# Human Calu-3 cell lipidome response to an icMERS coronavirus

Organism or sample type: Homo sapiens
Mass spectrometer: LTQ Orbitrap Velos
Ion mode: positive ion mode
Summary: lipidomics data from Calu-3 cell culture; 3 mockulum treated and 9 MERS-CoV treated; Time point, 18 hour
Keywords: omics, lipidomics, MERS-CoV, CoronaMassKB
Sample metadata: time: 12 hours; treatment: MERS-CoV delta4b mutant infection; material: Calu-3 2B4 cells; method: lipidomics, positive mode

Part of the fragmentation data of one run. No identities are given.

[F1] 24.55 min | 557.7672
[283.2128,785]
[311.3371,895]
[329.1880,1020]
[409.6517,880]
[411.3431,1187]
[417.6850,1478]
[418.2967,809]
[428.4274,820]
[441.4196,952]
[460.3559,873]
[469.5268,1060]
[483.3459,1449]
[497.4868,1075]
[499.4620,841]
[502.3715,1165]
[512.2198,1122]
[515.3948,1881]
[522.5864,1848]
[539.4128,6709]
[540.4143,10000]
[541.6249,1197]
[549.2892,1492]

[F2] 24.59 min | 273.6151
[86.1109,1373]
[104.9921,933]
[134.8787,782]
[147.1094,3662]
[159.0912,2057]
[165.0439,2139]
[172.0762,1736]
[185.1500,978]
[199.2400,467]
[201.2587,1133]
[203.1185,803]
[214.0716,777]
[217.2660,1298]
[231.1209,1730]
[237.2284,3293]
[239.2044,2312]
[243.1787,562]
[245.2914,1830]
[246.1436,1122]
[256.2737,10000]

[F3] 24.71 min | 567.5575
[267.2362,430]
[283.3439,4717]
[284.2893,8452]
[285.2977,10000]
[286.3553,1359]
[423.4368,1655]
[426.3340,451]
[435.3650,496]
[467.5272,609]
[477.4301,641]
[479.3534,569]
[493.5536,439]
[495.4471,4871]
[505.3234,510]
[507.3795,3904]
[507.9859,447]
[509.4459,667]
[531.5840,995]
[539.4498,449]
[549.4573,5361]
[550.5624,1202]
[558.2136,504]

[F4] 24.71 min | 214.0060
[107.8568,1581]
[141.0008,1611]
[143.1245,1497]
[177.1641,2163]
[179.1702,10000]
[179.7926,1299]
[196.1785,2230]
[197.1805,8517]

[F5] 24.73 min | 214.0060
[114.1084,1043]
[141.1461,205]
[154.0878,719]
[157.1489,1370]
[158.0349,809]
[172.1258,395]
[178.2084,2247]
[179.2026,3936]
[195.2029,456]
[197.2099,10000]

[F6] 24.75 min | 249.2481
[96.0727,3015]
[110.1229,2120]
[122.0392,5659]
[123.0854,1823]
[124.0455,1713]
[135.0469,2737]
[136.0348,7886]
[137.0693,4839]
[138.0871,2397]
[149.1617,3328]
[150.0564,8555]
[151.1191,10000]
[163.0901,1915]
[164.1147,5757]
[165.0861,6860]
[167.1017,1609]
[178.1533,4626]
[179.1292,5815]
[192.1445,2766]
[193.1414,5576]
[207.1760,3110]
[221.2222,1886]

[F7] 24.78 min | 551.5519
[102.8800,389]
[104.1063,1646]
[109.1010,466]
[128.8773,385]
[150.1853,445]
[184.0728,4019]
[185.0766,1100]
[187.9975,381]
[247.2374,736]
[254.8533,375]
[265.2521,752]
[270.2786,10000]
[282.2784,3833]
[320.0329,449]
[348.0032,423]
[385.6627,408]
[482.7281,372]
[488.2377,626]
[526.6855,387]
[533.3713,742]
[535.3161,422]
[536.9173,382]

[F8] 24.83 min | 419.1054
[112.8509,3065]
[117.0673,3233]
[117.1321,3122]
[121.1021,3160]
[148.1208,3470]
[149.0223,6109]
[153.0542,4719]
[174.1426,3025]
[181.0267,6967]
[222.2101,2855]
[227.1105,3370]
[250.9148,2930]
[320.2242,10000]
[322.2345,3068]
[393.3022,3405]

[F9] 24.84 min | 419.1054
[137.1039,718]
[148.9870,1573]
[155.0407,518]
[167.0510,919]
[181.0810,623]
[265.3203,1170]
[275.2015,1633]
[278.2346,528]
[279.1436,1145]
[293.3149,1320]
[297.2992,822]
[307.3243,1418]
[311.2873,833]
[345.3085,550]
[359.3564,638]
[361.4189,900]
[363.2630,1204]
[373.3803,1116]
[390.4269,1049]
[400.2993,1931]
[401.3616,10000]
[402.3581,887]

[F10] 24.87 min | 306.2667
[135.0503,518]
[147.1854,228]
[151.1492,264]
[153.8627,294]
[168.1870,207]
[175.1805,412]
[177.1903,365]
[187.0410,381]
[191.0973,217]
[193.1849,206]
[196.1912,300]
[203.2309,314]
[208.1881,251]
[210.2526,548]
[215.2152,395]
[264.2353,248]
[271.2158,4331]
[288.2134,1749]
[289.2551,10000]

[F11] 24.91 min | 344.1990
[106.0806,2104]
[189.9092,1725]
[204.1382,2888]
[205.1082,1288]
[217.1473,1696]
[218.1823,1289]
[230.0494,1761]
[231.1454,2685]
[233.0088,1120]
[245.2677,3067]
[258.1457,1295]
[259.0827,1165]
[274.1689,2627]
[280.3135,10000]
[283.3010,4797]
[286.1619,4914]
[287.1418,2775]
[302.2107,1422]
[309.2771,1492]
[311.2032,1895]
[315.2953,6298]
[327.3500,9158]

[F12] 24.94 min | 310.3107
[81.1169,238]
[95.0912,624]
[97.0669,455]
[111.0720,266]
[124.0032,230]
[135.0483,606]
[149.1030,305]
[170.0915,249]
[223.1192,279]
[239.2747,1455]
[249.2288,381]
[251.0803,258]
[252.2440,300]
[266.3187,359]
[274.1941,495]
[275.3190,1544]
[280.2820,6274]
[282.2602,598]
[283.2444,233]
[292.2666,10000]
[293.2209,6606]
[294.3185,463]

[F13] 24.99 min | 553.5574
[266.3264,293]
[270.3018,2974]
[271.3064,5205]
[272.2923,2651]
[282.3163,4988]
[283.3059,10000]
[284.3051,5464]
[535.4947,205]

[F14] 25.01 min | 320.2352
[151.1672,739]
[152.0747,338]
[153.1542,609]
[159.0682,536]
[175.1954,339]
[181.2325,558]
[193.1922,1541]
[205.2288,1888]
[211.2225,338]
[219.2294,1549]
[224.2676,741]
[235.0545,554]
[249.9166,559]
[259.1900,399]
[262.2785,680]
[263.1969,591]
[278.1402,501]
[285.3371,1238]
[301.3560,884]
[302.3280,5024]
[303.3328,10000]
[304.0294,384]

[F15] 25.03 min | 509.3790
[193.2031,644]
[227.0277,557]
[228.2003,1369]
[240.0317,754]
[282.2742,6498]
[308.2359,689]
[309.1672,810]
[369.1509,854]
[377.3927,784]
[389.3028,661]
[409.1896,790]
[419.4792,541]
[421.4132,739]
[422.3241,1051]
[435.3473,1596]
[437.4985,2026]
[449.4431,2511]
[450.3813,900]
[451.3579,1207]
[453.3625,896]
[491.4040,10000]
[492.5405,5908]

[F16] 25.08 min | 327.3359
[98.9838,10000]
[125.0769,1285]
[164.9165,1450]
[174.9925,2792]
[255.0134,1664]
[265.9582,1291]
[268.2664,1690]
[270.9980,1849]
[303.3150,1249]
[327.3325,4169]

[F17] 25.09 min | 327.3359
[99.1023,579]
[132.9389,489]
[169.1074,453]
[175.0102,1024]
[203.1750,426]
[205.0854,857]
[211.9553,944]
[237.2112,1316]
[239.2116,912]
[251.0446,10000]
[252.1315,607]
[253.1775,1791]
[267.2899,2832]
[271.2830,2219]
[281.2549,1025]
[284.2683,1163]
[286.2503,688]
[291.2107,1666]
[295.3527,551]
[296.1935,420]
[310.3552,3652]
[311.2544,847]

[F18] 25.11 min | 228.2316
[85.0738,810]
[88.0805,3816]
[102.0718,2761]
[111.0795,1454]
[121.0708,554]
[125.0523,1000]
[128.0952,1783]
[135.0184,1669]
[144.0736,660]
[158.1841,679]
[164.9551,568]
[170.2108,985]
[172.1725,500]
[175.1580,516]
[184.2141,447]
[186.1569,975]
[192.2308,3477]
[193.2307,1893]
[193.9022,487]
[210.2654,3833]
[211.2135,10000]
[212.1788,1919]

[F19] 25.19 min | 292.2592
[86.0660,897]
[113.0658,760]
[138.1702,1364]
[152.1325,609]
[154.1760,578]
[157.1571,1104]
[163.9982,817]
[165.0134,1122]
[168.0886,574]
[171.0084,972]
[182.0963,616]
[194.2253,789]
[207.0206,1534]
[208.1039,1201]
[229.2165,800]
[232.2918,1284]
[233.1999,793]
[236.1785,1735]
[257.3217,4893]
[264.0435,735]
[274.2712,6162]
[275.2503,10000]

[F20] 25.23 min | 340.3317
[95.0018,500]
[122.0202,601]
[125.0401,426]
[136.1674,409]
[179.2000,383]
[208.2028,456]
[209.2086,622]
[248.2336,1098]
[250.2186,846]
[266.2263,2661]
[268.1772,440]
[269.2218,2078]
[270.0626,448]
[280.3351,1733]
[282.1292,444]
[284.2984,531]
[287.2476,1321]
[296.9439,375]
[298.2517,401]
[312.3059,1458]
[322.2887,10000]
[323.2873,3665]

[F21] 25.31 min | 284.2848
[115.0851,222]
[129.1460,219]
[143.0860,202]
[150.0775,281]
[152.1693,239]
[164.0934,271]
[165.1753,231]
[171.1091,284]
[192.1423,220]
[199.2488,293]
[214.1805,253]
[227.2502,253]
[228.2642,208]
[247.2352,653]
[248.2321,2520]
[249.2397,5220]
[265.3164,216]
[266.2993,4819]
[267.2512,10000]

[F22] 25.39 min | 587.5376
[219.2491,1196]
[251.2381,1290]
[270.3113,1315]
[282.3303,2238]
[306.3227,3229]
[370.2682,2250]
[392.1756,1634]
[436.4641,1158]
[446.2044,1867]
[447.0696,2136]
[453.1388,1459]
[473.5345,2244]
[499.6548,1503]
[502.3212,1161]
[530.6296,2830]
[531.3522,4454]
[532.3627,1377]
[541.5701,1201]
[543.6409,1114]
[559.5615,1536]
[569.4825,10000]
[570.4191,3290]

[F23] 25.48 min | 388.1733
[108.9744,497]
[122.8633,442]
[132.0734,1707]
[137.0992,429]
[196.2050,434]
[206.1830,366]
[231.2338,699]
[244.1953,606]
[266.1629,488]
[272.1361,426]
[276.2751,403]
[278.2741,378]
[285.2744,772]
[289.3233,938]
[297.3199,1164]
[316.2309,341]
[328.3698,480]
[332.2915,552]
[353.1129,457]
[370.3956,10000]
[371.3091,4238]
[372.4564,1711]

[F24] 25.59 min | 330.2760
[130.0300,271]
[141.1097,226]
[201.1340,603]
[204.1599,550]
[210.1154,213]
[266.2739,273]
[267.2264,379]
[268.3194,298]
[270.2662,785]
[273.3163,502]
[294.3376,1143]
[312.3041,10000]
[313.2254,3168]

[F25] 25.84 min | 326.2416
[88.0871,454]
[95.0315,286]
[129.0275,258]
[174.1112,211]
[200.0454,399]
[214.1163,301]
[228.9790,476]
[235.1488,245]
[236.2442,217]
[237.2917,266]
[241.0298,402]
[251.0969,2002]
[254.1935,452]
[266.2756,804]
[267.3191,580]
[270.3173,287]
[290.3579,897]
[291.2766,545]
[298.3619,7603]
[308.3467,10000]
[309.3028,2115]

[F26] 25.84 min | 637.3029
[353.1871,287]
[393.0862,663]
[525.1786,2411]
[581.2410,10000]
[637.2990,2344]

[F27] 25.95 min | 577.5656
[247.2222,311]
[265.2887,277]
[270.3195,1175]
[273.1113,319]
[282.2805,3013]
[291.3076,1687]
[296.2912,6865]
[297.1945,237]
[299.0423,211]
[308.3051,10000]
[309.2702,286]
[360.3454,550]
[493.3112,291]
[503.5027,389]
[517.6111,618]
[542.6270,381]
[559.5445,2971]
[560.6967,1959]
[569.1066,1462]

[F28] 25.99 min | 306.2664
[128.1327,381]
[135.0445,358]
[136.1512,452]
[137.0930,377]
[149.0684,376]
[151.0648,612]
[152.0851,559]
[165.1561,388]
[166.1371,436]
[175.1827,884]
[176.1280,1294]
[177.1668,412]
[191.1631,882]
[204.1923,300]
[205.2152,441]
[208.2229,307]
[210.2292,412]
[222.1836,268]
[261.2589,316]
[271.3254,3389]
[289.2759,10000]
[290.1362,341]

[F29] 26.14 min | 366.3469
[109.0633,612]
[149.0844,499]
[183.1569,731]
[198.2541,988]
[212.1280,861]
[226.1985,883]
[240.2638,886]
[254.2676,825]
[268.2573,882]
[269.1891,539]
[281.2203,649]
[282.2811,1534]
[296.3216,2158]
[306.1912,572]
[307.2721,551]
[310.3383,1403]
[311.3415,581]
[324.3004,2369]
[338.3091,513]
[348.3552,10000]
[349.2899,2756]
[350.2800,501]

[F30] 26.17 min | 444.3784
[92.1023,637]
[120.9659,662]
[122.8319,583]
[122.8864,627]
[128.9535,994]
[153.8800,656]
[170.1889,660]
[176.9919,10000]
[257.1148,792]
[274.9086,831]
[281.9189,714]
[298.3402,688]
[311.2939,1783]
[343.2036,640]
[365.3035,1161]
[433.1666,750]

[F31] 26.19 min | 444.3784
[151.1481,600]
[177.0417,6680]
[269.2124,757]
[288.1382,750]
[311.3644,2040]
[318.1853,595]
[322.2826,597]
[326.3344,1018]
[347.3581,844]
[358.3808,719]
[360.0862,2029]
[367.2776,588]
[384.2657,2433]
[385.2784,752]
[388.4179,618]
[399.4424,1962]
[400.2639,574]
[409.4092,778]
[426.3946,6851]
[427.3312,10000]
[427.9839,652]
[429.1505,2634]

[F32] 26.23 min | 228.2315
[88.0482,494]
[95.1023,232]
[97.1118,439]
[100.0873,314]
[102.0599,446]
[109.0683,347]
[128.0098,370]
[128.9526,210]
[135.1742,279]
[151.1274,410]
[169.0495,367]
[175.1372,2954]
[192.0499,226]
[193.0871,7905]
[210.2159,1830]
[211.1755,10000]

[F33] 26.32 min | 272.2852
[88.0912,659]
[103.9069,1777]
[126.0458,693]
[128.9448,397]
[136.0406,1026]
[150.0761,477]
[159.1774,1074]
[160.1171,924]
[173.1695,1217]
[194.0705,404]
[200.1706,912]
[212.0177,1071]
[230.2265,456]
[235.1662,2474]
[236.2334,1554]
[244.2449,746]
[254.2411,10000]
[255.2006,9670]
[256.2474,992]

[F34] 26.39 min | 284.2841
[111.0064,222]
[129.1197,209]
[150.1532,315]
[157.0866,217]
[164.1441,206]
[171.1567,215]
[178.2212,207]
[185.1410,292]
[199.2201,203]
[213.2395,232]
[228.2742,239]
[247.2319,726]
[248.2656,2615]
[249.2285,5132]
[265.1981,210]
[266.2736,4790]
[267.2617,10000]

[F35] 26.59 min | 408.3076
[127.9762,210]
[220.1935,370]
[221.1622,955]
[222.1621,543]
[247.2067,246]
[249.2608,655]
[250.1615,1876]
[266.2178,1099]
[280.2672,217]
[288.3021,269]
[326.3145,358]
[336.3987,219]
[348.2298,504]
[350.3741,210]
[352.3215,276]
[362.3365,1641]
[363.2621,10000]
[366.2889,296]
[380.4196,309]
[390.3741,2651]
[391.4262,2800]
[399.8289,490]

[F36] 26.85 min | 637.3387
[165.0309,220]
[241.0623,181]
[297.1246,256]
[353.1874,3848]
[393.0863,244]
[525.1646,573]
[525.2275,747]
[581.2178,1697]
[581.2893,4568]
[637.3420,10000]

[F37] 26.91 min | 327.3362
[123.0795,396]
[143.0598,331]
[151.1533,473]
[175.0315,636]
[197.1167,320]
[237.2740,508]
[239.2596,312]
[243.1643,988]
[249.2074,443]
[250.9950,6372]
[252.0373,336]
[253.2235,503]
[255.1855,2228]
[257.2071,532]
[267.2566,893]
[271.2845,830]
[281.3139,511]
[282.3137,985]
[285.3004,1553]
[291.2380,697]
[292.1848,941]
[309.3143,10000]

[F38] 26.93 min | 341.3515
[111.1511,4631]
[172.0730,4885]
[181.0970,3740]
[209.2285,2739]
[211.2528,2827]
[212.1526,2239]
[215.1047,2976]
[265.1023,2700]
[266.2654,2181]
[267.2848,2129]
[271.2981,4675]
[281.2451,4929]
[285.3234,4844]
[296.9317,4104]
[299.3251,2042]
[309.2314,1985]
[313.3300,5830]
[324.3457,10000]
[325.1388,6958]
[325.9812,4451]
[327.1081,2510]
[341.3465,4941]

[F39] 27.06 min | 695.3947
[95.8769,608]
[102.1273,2686]
[115.8437,569]
[174.0140,531]
[184.0741,1011]
[209.9507,700]
[221.2614,617]
[260.8449,636]
[327.2649,667]
[347.3962,573]
[348.7241,617]
[354.0960,658]
[423.8380,679]
[424.4504,499]
[446.0224,653]
[515.7316,596]
[581.2839,1469]
[637.3403,10000]
[686.4498,754]
[695.3938,4849]

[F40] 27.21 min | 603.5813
[273.2607,552]
[279.3422,300]
[291.2551,1514]
[296.3628,3489]
[305.0930,203]
[308.3152,10000]
[431.4644,273]
[465.8667,270]
[491.4655,400]
[518.3401,423]
[543.4518,570]
[545.4103,1235]
[559.0040,238]
[585.4541,485]
[586.3892,724]
[587.1743,206]

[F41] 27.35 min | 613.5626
[279.0988,465]
[282.2495,784]
[318.2644,1669]
[343.2745,478]
[356.1268,569]
[357.1548,653]
[358.1617,1213]
[397.2848,898]
[468.7723,461]
[475.4498,957]
[478.3148,501]
[495.0479,827]
[502.4836,2788]
[528.2118,826]
[529.3398,519]
[550.9172,590]
[553.2581,969]
[555.5038,875]
[570.5662,578]
[595.5629,3147]
[596.5948,10000]
[604.3738,765]

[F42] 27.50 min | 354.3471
[103.0397,3562]
[139.9772,266]
[149.0773,329]
[152.1151,378]
[175.0849,2578]
[227.2526,375]
[264.2053,303]
[267.2203,457]
[269.2164,725]
[277.3100,357]
[282.2760,730]
[285.0364,695]
[291.2944,300]
[292.2182,287]
[294.3461,776]
[295.3496,1071]
[298.2852,342]
[308.3028,1060]
[310.2890,729]
[313.2251,316]
[336.4177,10000]
[337.3441,1780]

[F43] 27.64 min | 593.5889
[279.3499,367]
[280.2126,541]
[296.3078,5093]
[297.2910,8262]
[298.3255,10000]
[299.2033,247]
[377.4294,229]
[459.2216,374]
[468.4846,360]
[492.7122,260]
[505.5787,345]
[508.4709,257]
[509.3518,438]
[510.4764,3640]
[534.5203,326]
[535.5435,569]
[548.5313,234]
[575.6389,2175]
[576.5455,857]
[577.6021,249]
[584.9632,4495]
[585.6039,2229]

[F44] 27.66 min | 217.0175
[58.9963,389]
[115.0320,612]
[119.1341,410]
[133.0775,772]
[143.0362,475]
[151.0498,370]
[155.1258,7944]
[158.0866,414]
[158.9617,409]
[161.1638,2500]
[173.1738,10000]
[175.1411,1170]
[189.1306,562]
[199.1929,9570]

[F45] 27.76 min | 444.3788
[195.1211,1227]
[296.3085,667]
[311.3115,2068]
[314.3648,1478]
[325.2617,4788]
[340.3673,2009]
[343.7889,1053]
[345.1931,1201]
[359.2913,2549]
[360.0993,1149]
[371.2326,1923]
[373.3349,725]
[381.1465,1076]
[384.2769,1377]
[387.2518,2058]
[388.1982,1826]
[389.2546,1031]
[399.3984,2100]
[413.4257,708]
[426.4406,9971]
[427.4256,10000]
[429.1050,7666]

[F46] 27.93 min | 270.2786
[85.0889,267]
[111.1495,485]
[115.0243,349]
[138.1076,439]
[158.1792,379]
[169.1721,307]
[184.9634,535]
[186.2055,431]
[192.0955,238]
[198.1612,386]
[200.2220,839]
[207.0029,403]
[207.9783,401]
[210.1099,267]
[216.2450,283]
[217.2519,378]
[224.8408,424]
[228.2580,7031]
[235.2545,1123]
[252.2487,2383]
[253.3191,3232]
[270.2790,10000]

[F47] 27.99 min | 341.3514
[94.0024,533]
[111.0731,510]
[128.0855,533]
[128.9532,10000]
[202.9411,496]
[216.1773,577]
[234.9173,874]
[299.3139,2712]
[323.3186,771]
[324.9842,787]

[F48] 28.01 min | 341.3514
[97.0246,1484]
[175.9192,638]
[183.0612,677]
[191.1875,857]
[209.1082,1909]
[217.0773,647]
[220.1933,762]
[241.1699,643]
[253.0515,660]
[262.2923,822]
[265.1907,751]
[267.1233,1982]
[269.2091,2189]
[281.2268,1631]
[283.1875,1139]
[285.3530,858]
[295.3075,1884]
[309.3630,2661]
[321.8013,757]
[323.2551,10000]
[324.3051,3931]
[325.0976,762]

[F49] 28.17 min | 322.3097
[111.0565,1101]
[151.0588,1449]
[154.1670,1041]
[179.0885,822]
[182.1713,805]
[196.1954,1223]
[219.0179,880]
[221.2035,1256]
[224.2228,1034]
[235.1045,1093]
[238.2893,946]
[247.2323,2231]
[252.3153,1985]
[253.2978,1154]
[265.3268,1990]
[266.2890,1517]
[267.2537,906]
[277.2823,2427]
[287.3108,3423]
[304.3228,2812]
[305.3413,10000]
[306.2537,909]

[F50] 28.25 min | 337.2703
[111.1362,1417]
[137.1628,547]
[165.1352,1256]
[179.1454,544]
[183.1815,617]
[225.2276,1493]
[235.1753,1061]
[237.1950,1020]
[239.2821,508]
[253.2138,601]
[263.2213,618]
[267.2551,1085]
[279.1106,1004]
[283.2768,6577]
[291.2885,1919]
[293.2961,1262]
[295.3138,542]
[301.3423,2374]
[307.2966,9175]
[308.1937,518]
[319.3452,10000]
[320.3093,1071]

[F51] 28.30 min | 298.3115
[83.0274,292]
[111.0873,367]
[123.1540,222]
[125.0541,237]
[126.1057,217]
[185.1434,275]
[224.2437,507]
[225.1880,255]
[228.2638,295]
[242.3059,442]
[243.2248,765]
[244.2151,3191]
[245.1522,406]
[252.1863,201]
[261.3041,366]
[263.3116,4363]
[280.2253,1925]
[281.2563,10000]
[282.1486,292]

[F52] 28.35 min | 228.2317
[88.0569,3296]
[97.0894,846]
[116.0097,1226]
[123.0853,626]
[128.0737,1139]
[129.0033,820]
[134.0651,536]
[139.0852,410]
[142.9567,2355]
[150.8064,1198]
[168.0057,1015]
[169.0149,1490]
[170.0883,622]
[171.0505,489]
[172.1465,1707]
[175.2263,1552]
[185.0641,558]
[193.1438,3625]
[200.1420,914]
[210.2195,7949]
[211.2671,10000]
[213.1710,561]

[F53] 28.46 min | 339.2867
[95.1239,1119]
[123.1118,541]
[135.0936,792]
[149.0661,760]
[151.1716,433]
[155.8358,656]
[165.1942,734]
[177.1425,919]
[183.1965,410]
[199.1447,435]
[211.1751,610]
[213.1357,401]
[247.2369,859]
[254.1146,529]
[265.1008,681]
[279.2926,1053]
[281.1466,1000]
[293.3622,1153]
[295.2208,570]
[303.3434,1495]
[321.2657,10000]
[322.2266,1799]

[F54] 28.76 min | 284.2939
[88.0062,406]
[102.0457,292]
[111.1509,282]
[114.0429,310]
[122.1189,304]
[143.0744,302]
[153.1399,372]
[166.1214,299]
[171.1690,329]
[172.2160,377]
[178.1741,273]
[192.2250,306]
[200.1544,574]
[213.1747,296]
[214.1942,314]
[242.2937,532]
[247.2925,379]
[248.2654,2324]
[249.2081,4285]
[266.1794,5371]
[267.2560,10000]
[284.2926,8633]

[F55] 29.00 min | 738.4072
[183.9871,903]
[282.2181,898]
[363.2006,526]
[454.1862,678]
[457.3428,406]
[478.4979,407]
[532.3909,1000]
[545.1254,742]
[548.3606,10000]
[549.4066,655]
[638.4278,874]
[640.6531,541]
[653.4182,1408]
[678.3785,1568]
[679.3092,965]
[680.3900,446]
[683.6068,515]
[694.6672,452]
[720.5157,3111]
[721.6801,849]
[723.7188,406]
[724.7640,418]

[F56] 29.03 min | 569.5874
[128.9534,249]
[164.9202,207]
[284.2941,5186]
[285.2978,10000]
[286.3009,4460]

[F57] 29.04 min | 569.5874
[284.3051,5356]
[285.3002,10000]
[286.2766,5352]

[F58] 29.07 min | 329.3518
[98.9837,10000]
[108.0390,934]
[128.9538,1827]
[135.9401,726]
[164.1597,636]
[174.9932,1349]
[183.0109,708]
[195.0359,962]
[203.1419,765]
[226.8859,1385]
[255.1168,1132]
[299.3127,2067]
[301.3287,2795]
[307.2433,589]
[311.3122,1338]

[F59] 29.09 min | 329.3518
[135.0587,1575]
[165.1650,903]
[174.9749,2156]
[176.9314,980]
[197.0922,1204]
[203.1958,986]
[205.2026,738]
[209.0779,779]
[215.1971,852]
[217.1142,707]
[231.1842,927]
[233.2761,706]
[251.0328,8271]
[251.9982,858]
[252.9995,9624]
[254.0449,746]
[255.1599,1527]
[283.3238,865]
[299.3652,1320]
[301.2799,9229]
[311.3239,10000]
[312.3309,1598]

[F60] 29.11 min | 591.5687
[184.0404,561]
[284.2494,548]
[306.2123,5459]
[307.2713,10000]
[308.2624,5669]
[308.9273,228]
[310.3347,274]
[389.4094,209]
[391.2534,319]
[393.2810,208]
[419.4719,254]
[450.4819,265]
[461.5153,268]
[503.4370,376]
[505.4897,210]
[507.1582,215]
[531.4904,1089]
[533.6881,246]
[555.6388,453]
[568.7891,288]
[573.6491,1813]
[574.4716,1957]

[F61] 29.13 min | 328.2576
[123.1440,320]
[131.0783,266]
[138.1687,511]
[174.9357,362]
[177.0869,302]
[177.9411,290]
[201.9907,246]
[226.1675,243]
[250.9962,729]
[252.0870,466]
[253.0118,3513]
[267.3339,308]
[268.2504,455]
[271.2665,326]
[282.7751,420]
[283.9481,305]
[286.0655,425]
[292.1941,321]
[293.2548,396]
[294.3262,458]
[310.2759,10000]
[311.3446,2106]

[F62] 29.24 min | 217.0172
[129.1371,684]
[155.0456,4404]
[157.0643,10000]
[158.0671,1147]
[173.1620,8730]
[175.1904,647]
[199.1003,7583]

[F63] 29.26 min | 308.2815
[100.0708,250]
[109.0311,296]
[121.1519,266]
[133.1561,353]
[137.1198,355]
[151.9358,249]
[170.1415,376]
[181.1069,453]
[182.1956,210]
[207.2034,416]
[210.2571,232]
[212.1908,378]
[221.2522,219]
[224.2063,505]
[240.8472,236]
[252.2857,1262]
[266.2881,800]
[272.2574,311]
[290.3303,3450]
[291.2838,10000]
[292.3492,457]
[299.3047,238]
